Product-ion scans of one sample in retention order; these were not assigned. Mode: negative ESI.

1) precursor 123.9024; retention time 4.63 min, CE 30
moz=123.9024 int=100
moz=108.4395 int=7
moz=94.0303 int=9
moz=93.4559 int=6
moz=59.2954 int=6
moz=51.4028 int=6

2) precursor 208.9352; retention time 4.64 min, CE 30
moz=191.0566 int=100
moz=81.0553 int=50
moz=79.0622 int=57
moz=76.9706 int=92
moz=71.0295 int=48

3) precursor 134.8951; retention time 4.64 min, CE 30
moz=135.0459 int=1
moz=135.0315 int=1
moz=134.8951 int=100
moz=134.8676 int=6
moz=134.0479 int=4

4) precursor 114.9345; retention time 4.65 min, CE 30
moz=114.9346 int=100
moz=59.9686 int=4
moz=54.9362 int=4

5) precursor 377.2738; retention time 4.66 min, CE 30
moz=148.4419 int=90
moz=116.9291 int=83
moz=69.2332 int=91
moz=53.9698 int=100

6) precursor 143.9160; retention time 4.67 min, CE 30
moz=143.9161 int=29
moz=100.9341 int=6
moz=99.9261 int=100

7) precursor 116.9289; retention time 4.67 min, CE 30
moz=116.9289 int=100
moz=99.9261 int=2
moz=73.0299 int=1

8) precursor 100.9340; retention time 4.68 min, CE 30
moz=100.9340 int=100
moz=73.0298 int=15
moz=59.0141 int=5
moz=57.0347 int=3
moz=55.0190 int=1

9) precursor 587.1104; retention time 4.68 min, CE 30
moz=518.5001 int=56
moz=383.0708 int=100
moz=363.0656 int=55
moz=278.7410 int=59
moz=160.1632 int=54
moz=119.9036 int=62

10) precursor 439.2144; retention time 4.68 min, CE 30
moz=408.0576 int=58
moz=271.0622 int=100
moz=196.6639 int=57
moz=96.2150 int=52

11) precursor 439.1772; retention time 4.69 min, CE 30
moz=439.1732 int=80
moz=314.6646 int=37
moz=271.0608 int=59
moz=239.0717 int=100
moz=230.2060 int=50
moz=182.8231 int=34
moz=179.0057 int=38
moz=141.8316 int=32
moz=108.0872 int=40

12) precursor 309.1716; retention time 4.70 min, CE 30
moz=309.1711 int=25
moz=291.9888 int=11
moz=290.9837 int=59
moz=280.9567 int=15
moz=279.9547 int=100
moz=273.9794 int=14
moz=272.9722 int=34
moz=264.9672 int=28
moz=262.9494 int=41
moz=246.9566 int=100
moz=219.1765 int=22
moz=211.0567 int=8
moz=209.1547 int=20
moz=167.1081 int=10
moz=133.8691 int=10
moz=77.9201 int=8
moz=69.9111 int=9

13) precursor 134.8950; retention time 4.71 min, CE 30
moz=134.8951 int=100
moz=128.3352 int=1
moz=85.8142 int=1
moz=46.8497 int=1
moz=41.3591 int=1

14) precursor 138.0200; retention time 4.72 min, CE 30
moz=138.0202 int=100
moz=108.0225 int=6

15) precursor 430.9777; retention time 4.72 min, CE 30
moz=383.9309 int=4
moz=308.9934 int=15
moz=194.9064 int=30
moz=178.9113 int=6
moz=117.9292 int=7
moz=116.9290 int=100
moz=61.9889 int=5

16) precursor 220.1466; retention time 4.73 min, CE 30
moz=220.1476 int=100
moz=110.1023 int=10
moz=88.4965 int=9
moz=67.2934 int=10
moz=66.0571 int=9

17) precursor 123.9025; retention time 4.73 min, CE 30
moz=123.9026 int=100
moz=48.9624 int=7
moz=46.0551 int=6

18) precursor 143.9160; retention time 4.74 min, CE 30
moz=143.9163 int=29
moz=100.9345 int=9
moz=99.9261 int=100

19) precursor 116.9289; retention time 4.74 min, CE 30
moz=116.9289 int=100
moz=99.9261 int=2
moz=73.0297 int=1

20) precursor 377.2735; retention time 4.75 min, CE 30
moz=341.5352 int=100
moz=266.4266 int=78
moz=249.9098 int=89
moz=231.5182 int=88
moz=137.9447 int=83
moz=88.8687 int=87
moz=77.4468 int=80

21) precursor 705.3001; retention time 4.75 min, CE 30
moz=171.0673 int=11
moz=160.4686 int=4
moz=103.0404 int=100
moz=85.0298 int=76

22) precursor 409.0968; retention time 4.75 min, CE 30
moz=391.0883 int=60
moz=154.9451 int=100
moz=104.5936 int=40
moz=66.4635 int=45
moz=53.1455 int=48
moz=51.0100 int=41

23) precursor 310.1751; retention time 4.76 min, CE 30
moz=291.9867 int=38
moz=281.9564 int=20
moz=280.9556 int=64
moz=263.9525 int=36
moz=247.9567 int=36
moz=238.8039 int=16
moz=210.1587 int=31
moz=209.1547 int=76
moz=152.0853 int=21
moz=102.9408 int=14
moz=99.0090 int=100

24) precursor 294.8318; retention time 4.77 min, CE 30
moz=276.8566 int=13
moz=276.8215 int=100
moz=237.1098 int=38
moz=236.1070 int=12
moz=222.1589 int=37
moz=221.1511 int=14
moz=183.1250 int=9
moz=122.8404 int=9
moz=116.9296 int=15
moz=71.0154 int=11

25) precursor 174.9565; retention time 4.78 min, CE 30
moz=174.9571 int=9
moz=146.9617 int=100
moz=118.9671 int=8
moz=112.0489 int=9
moz=99.9584 int=5
moz=44.9983 int=27

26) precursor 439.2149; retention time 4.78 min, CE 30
moz=439.2173 int=100
moz=424.1898 int=35
moz=411.1829 int=38
moz=404.1294 int=14
moz=350.8268 int=15
moz=290.2495 int=15
moz=193.9711 int=12
moz=193.1724 int=13
moz=160.1090 int=14
moz=131.9894 int=12
moz=68.9945 int=13

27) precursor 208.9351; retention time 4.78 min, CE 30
moz=191.0573 int=100
moz=77.9803 int=50
moz=76.9703 int=86

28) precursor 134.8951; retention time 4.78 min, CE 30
moz=135.0457 int=1
moz=135.0316 int=1
moz=134.9391 int=1
moz=134.9221 int=1
moz=134.9169 int=1
moz=134.8951 int=100
moz=134.8677 int=6
moz=134.0477 int=3

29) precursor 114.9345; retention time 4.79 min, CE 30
moz=114.9345 int=100
moz=71.0146 int=5
moz=59.0140 int=4
moz=42.9560 int=4

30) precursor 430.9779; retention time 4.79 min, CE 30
moz=280.0871 int=15
moz=196.6008 int=11
moz=194.9067 int=30
moz=116.9290 int=100
moz=88.3121 int=11
moz=77.3791 int=10
moz=60.4691 int=11
moz=50.2343 int=12

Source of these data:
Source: Chryseobacterium timonianum
Instrument: Thermo Orbitrap Exploris 120
Run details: group: psychrophile; treatment: psychrophilic isolate inoculated, 6.5 C for 10 days; material: sterilized milk culture; method: negative ion mode; strain: isolate C5; chromatography: Reversed phase; ACQUITY UPLC HSS T3 (150 x 2.1mm,1.8um)
Data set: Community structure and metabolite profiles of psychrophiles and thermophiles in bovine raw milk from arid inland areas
